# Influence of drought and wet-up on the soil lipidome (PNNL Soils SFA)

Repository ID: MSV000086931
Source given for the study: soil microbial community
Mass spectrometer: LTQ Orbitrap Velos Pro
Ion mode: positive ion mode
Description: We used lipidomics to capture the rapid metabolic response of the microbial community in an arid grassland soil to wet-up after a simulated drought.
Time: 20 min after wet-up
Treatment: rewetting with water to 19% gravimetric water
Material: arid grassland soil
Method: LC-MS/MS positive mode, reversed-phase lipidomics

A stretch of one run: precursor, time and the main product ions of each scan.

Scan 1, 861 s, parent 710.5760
516.5272, 4 / 534.5219, 1 / 642.4941, 1 / 650.7098, 1 / 652.6258, 2 / 656.6728, 1 / 665.6261, 1 / 666.6646, 1 / 673.8137, 1 / 674.6536, 9 / 675.5537, 2 / 682.6022, 1 / 691.8587, 8 / 692.6545, 100 / 693.5511, 7

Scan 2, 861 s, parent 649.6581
312.3103, 36 / 321.2682, 4 / 338.2766, 100 / 445.2595, 3 / 525.3069, 4 / 547.4628, 4 / 563.5098, 3 / 565.3918, 3 / 575.4969, 4 / 581.4125, 15 / 591.4971, 4 / 593.3854, 9 / 603.5085, 3 / 607.5478, 3 / 613.4406, 9 / 621.5715, 3 / 631.5166, 77 / 632.4448, 10

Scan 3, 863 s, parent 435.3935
109.1276, 2 / 153.0763, 1 / 154.0561, 41 / 171.0850, 100 / 282.2778, 1 / 379.3043, 1 / 399.4164, 3 / 400.3684, 3 / 401.4052, 1 / 407.4380, 2 / 417.3752, 29 / 418.3508, 86

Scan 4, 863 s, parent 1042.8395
548.3375, 1 / 696.0374, 2 / 696.6783, 9 / 697.2892, 1 / 777.5282, 1 / 828.7673, 5 / 833.3143, 2 / 864.8624, 1 / 910.8597, 3 / 973.7123, 3 / 974.6860, 3 / 984.9594, 2 / 1006.8902, 5 / 1010.9122, 4 / 1011.6314, 1 / 1024.7977, 34 / 1025.7396, 10 / 1042.8514, 100

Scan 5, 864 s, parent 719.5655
199.1573, 1 / 227.0384, 3 / 245.1155, 16 / 358.2358, 9 / 447.3915, 1 / 475.3361, 10 / 493.4261, 3 / 578.5347, 2 / 588.4594, 16 / 606.4053, 100 / 607.2412, 2 / 691.6222, 3 / 700.7267, 1 / 701.5504, 9 / 702.3991, 1

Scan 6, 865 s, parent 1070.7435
183.1121, 5 / 187.1441, 7 / 201.1228, 6 / 215.1384, 8 / 279.1681, 5 / 296.1944, 11 / 314.2054, 6 / 382.3676, 13 / 383.2328, 7 / 410.3635, 6 / 447.2567, 6 / 479.3827, 21 / 546.4597, 6 / 564.4727, 23 / 592.4677, 12 / 625.3694, 16 / 643.3796, 16 / 1070.7373, 100

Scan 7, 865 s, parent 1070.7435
479.3253, 2 / 496.2844, 1 / 592.4744, 6 / 625.4028, 7 / 629.4539, 2 / 643.3807, 38 / 647.4048, 6 / 657.5137, 2 / 661.3745, 100 / 662.1542, 3 / 675.4922, 4 / 679.4870, 2 / 691.5212, 2 / 887.6985, 2 / 905.7423, 4 / 1026.7192, 2 / 1052.7599, 34 / 1053.7513, 4

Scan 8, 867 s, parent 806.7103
418.4504, 1 / 435.3580, 100 / 436.3455, 1 / 719.5919, 2 / 746.9220, 3 / 748.5290, 39 / 770.6719, 2 / 788.6406, 12 / 789.5933, 1

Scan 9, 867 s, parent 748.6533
184.0896, 1 / 418.4163, 2 / 435.3927, 100 / 498.5154, 1 / 577.6348, 2 / 624.3059, 1 / 680.4966, 2 / 688.6143, 1 / 690.5208, 1 / 702.6373, 2 / 703.5699, 1 / 704.7054, 2 / 712.6649, 6 / 713.5889, 3 / 716.5880, 2 / 729.7770, 2 / 730.6083, 42 / 731.5568, 6

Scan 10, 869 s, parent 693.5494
132.1015, 10 / 185.1644, 6 / 199.1799, 24 / 200.1636, 3 / 213.1586, 3 / 227.1748, 14 / 231.1698, 6 / 245.1853, 37 / 336.2876, 6 / 354.2997, 3 / 403.3671, 2 / 421.3777, 100 / 435.3935, 20 / 449.3725, 78 / 463.3881, 17 / 466.3999, 3 / 467.3830, 5 / 534.4596, 3

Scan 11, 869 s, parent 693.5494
199.1749, 1 / 227.0957, 3 / 231.1765, 3 / 245.1295, 18 / 344.3276, 2 / 358.2346, 14 / 421.3964, 1 / 449.3687, 10 / 463.3757, 2 / 467.3773, 2 / 552.5178, 2 / 562.4397, 21 / 580.4229, 100 / 581.0640, 2 / 665.5323, 3 / 674.8166, 3 / 675.5816, 10 / 676.5558, 1

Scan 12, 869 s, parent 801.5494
109.1013, 1 / 124.9993, 2 / 184.0728, 100 / 185.0765, 12 / 236.1483, 3 / 289.1205, 2 / 381.1311, 1 / 456.3687, 2 / 474.3774, 4 / 475.3817, 6 / 544.4164, 2 / 545.4218, 4 / 562.4302, 10 / 563.4336, 17 / 633.1949, 1 / 765.6566, 3 / 777.1558, 1 / 783.6570, 10

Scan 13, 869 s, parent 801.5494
183.9839, 6 / 203.0417, 4 / 219.1207, 43 / 457.4432, 4 / 475.4354, 3 / 545.4712, 3 / 562.5098, 11 / 563.4359, 16 / 728.4772, 3 / 733.6024, 4 / 741.4850, 4 / 743.6165, 5 / 755.7177, 3 / 757.7847, 3 / 765.7398, 11 / 769.7299, 5 / 783.6052, 100 / 784.5156, 22

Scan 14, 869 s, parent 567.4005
223.0795, 5 / 295.1295, 22 / 301.0795, 6 / 307.1137, 8 / 363.2387, 47 / 426.3867, 5 / 427.3290, 81 / 431.3156, 6 / 441.3422, 7 / 481.3820, 6 / 497.4263, 5 / 498.5433, 17 / 499.3745, 100 / 511.3395, 41 / 531.4916, 9 / 535.4022, 7 / 548.5107, 32 / 549.4597, 79

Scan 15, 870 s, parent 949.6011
525.2485, 7 / 553.2800, 3 / 597.2697, 12 / 598.2771, 5 / 607.2535, 1 / 611.2849, 2 / 625.3003, 2 / 626.3087, 2 / 627.3159, 11 / 639.2800, 10 / 670.2976, 34 / 671.3063, 100 / 672.3137, 5 / 875.5655, 5 / 876.5726, 2 / 905.6118, 3 / 917.5775, 1 / 949.6013, 47

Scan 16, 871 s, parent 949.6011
597.3289, 2 / 627.4326, 1 / 639.3454, 2 / 670.4250, 10 / 671.3608, 100 / 672.2709, 13 / 875.6125, 14 / 876.5992, 4 / 889.6904, 2 / 905.7668, 3 / 917.6298, 1 / 931.6866, 3

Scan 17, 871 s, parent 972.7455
914.7200, 23 / 954.2812, 41 / 954.9081, 100 / 955.9702, 28

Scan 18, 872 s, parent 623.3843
145.0600, 1 / 399.1345, 10 / 455.1971, 62 / 511.2594, 100 / 567.3221, 21

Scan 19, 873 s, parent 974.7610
101.0593, 1 / 129.0542, 1 / 974.7593, 100

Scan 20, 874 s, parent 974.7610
938.8443, 20 / 956.0115, 25 / 956.9150, 100 / 957.9440, 20

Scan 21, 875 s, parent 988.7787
698.6405, 100 / 699.6039, 41 / 970.0656, 5 / 970.8743, 13 / 971.8690, 5

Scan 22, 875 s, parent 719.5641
199.1234, 2 / 227.1027, 3 / 245.1272, 13 / 358.2734, 10 / 475.4073, 12 / 493.4324, 3 / 578.3959, 3 / 588.4554, 17 / 606.4348, 100 / 607.0624, 2 / 651.4236, 2 / 661.5827, 2 / 673.5894, 2 / 683.5864, 3 / 691.6344, 3 / 700.6020, 7 / 701.5470, 33 / 702.4709, 3

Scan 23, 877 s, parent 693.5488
95.0848, 3 / 132.1013, 10 / 185.1640, 3 / 199.1798, 20 / 200.1638, 3 / 227.1748, 11 / 231.1703, 5 / 245.1851, 26 / 282.2774, 6 / 336.2878, 4 / 354.3013, 3 / 421.3776, 100 / 435.3931, 20 / 449.3720, 69 / 463.3886, 15 / 467.3848, 4 / 674.5647, 4 / 675.5800, 8

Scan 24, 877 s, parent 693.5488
227.0989, 4 / 245.1069, 18 / 358.2482, 15 / 449.3775, 13 / 463.3209, 2 / 467.4835, 3 / 562.4484, 22 / 579.4147, 5 / 580.4639, 100 / 581.1180, 3 / 594.4656, 6 / 625.3760, 2 / 657.5659, 4 / 665.5394, 4 / 674.7438, 17 / 675.5903, 39 / 676.5381, 3 / 693.5562, 19

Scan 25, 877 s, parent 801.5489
125.0001, 2 / 133.1001, 2 / 135.1166, 2 / 142.1333, 1 / 144.9636, 1 / 149.1303, 2 / 184.0727, 100 / 185.0765, 11 / 223.1552, 1 / 244.2524, 1 / 249.0695, 1 / 308.1757, 1 / 440.9107, 2 / 535.1862, 1 / 541.7927, 1 / 553.6885, 1 / 562.4351, 2 / 563.4305, 2

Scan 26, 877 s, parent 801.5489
184.0711, 7 / 219.1086, 26 / 562.5416, 3 / 563.4662, 4 / 677.4497, 3 / 717.4984, 3 / 725.5905, 3 / 733.3813, 6 / 737.6790, 3 / 741.4050, 3 / 743.5778, 5 / 745.5001, 3 / 755.6783, 4 / 757.6602, 3 / 765.6984, 13 / 769.6741, 5 / 783.5787, 100 / 784.5164, 15

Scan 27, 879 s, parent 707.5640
95.0851, 2 / 109.1010, 3 / 123.1163, 2 / 132.1016, 8 / 164.0927, 4 / 199.1802, 33 / 200.1637, 5 / 227.1751, 12 / 245.1855, 33 / 350.3047, 7 / 368.3145, 7 / 417.3798, 2 / 435.3936, 100 / 463.3881, 97 / 480.4127, 3 / 481.3986, 5 / 548.4741, 3 / 689.5988, 2

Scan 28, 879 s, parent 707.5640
199.1593, 1 / 227.1250, 3 / 245.1465, 12 / 358.2782, 8 / 463.4156, 9 / 481.4150, 3 / 566.3891, 3 / 576.4914, 14 / 593.6951, 7 / 594.5416, 100 / 595.2096, 2 / 639.3817, 2 / 649.5139, 1 / 671.6062, 2 / 679.6553, 4 / 688.7877, 6 / 689.6132, 22 / 690.6079, 1

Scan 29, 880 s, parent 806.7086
418.4156, 1 / 435.3556, 100 / 719.7137, 1 / 746.6323, 3 / 747.3591, 2 / 748.5108, 33 / 770.5613, 2 / 788.6368, 18 / 789.5448, 2

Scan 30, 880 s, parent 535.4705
219.1547, 4 / 237.1786, 7 / 277.0845, 3 / 299.2090, 34 / 341.1602, 8 / 343.1688, 10 / 345.1917, 3 / 399.2015, 11 / 409.2745, 2 / 411.1969, 12 / 461.4215, 3 / 465.3069, 4 / 467.3015, 100 / 479.3235, 5 / 499.4430, 5 / 517.3990, 39 / 518.4645, 2 / 535.4650, 26
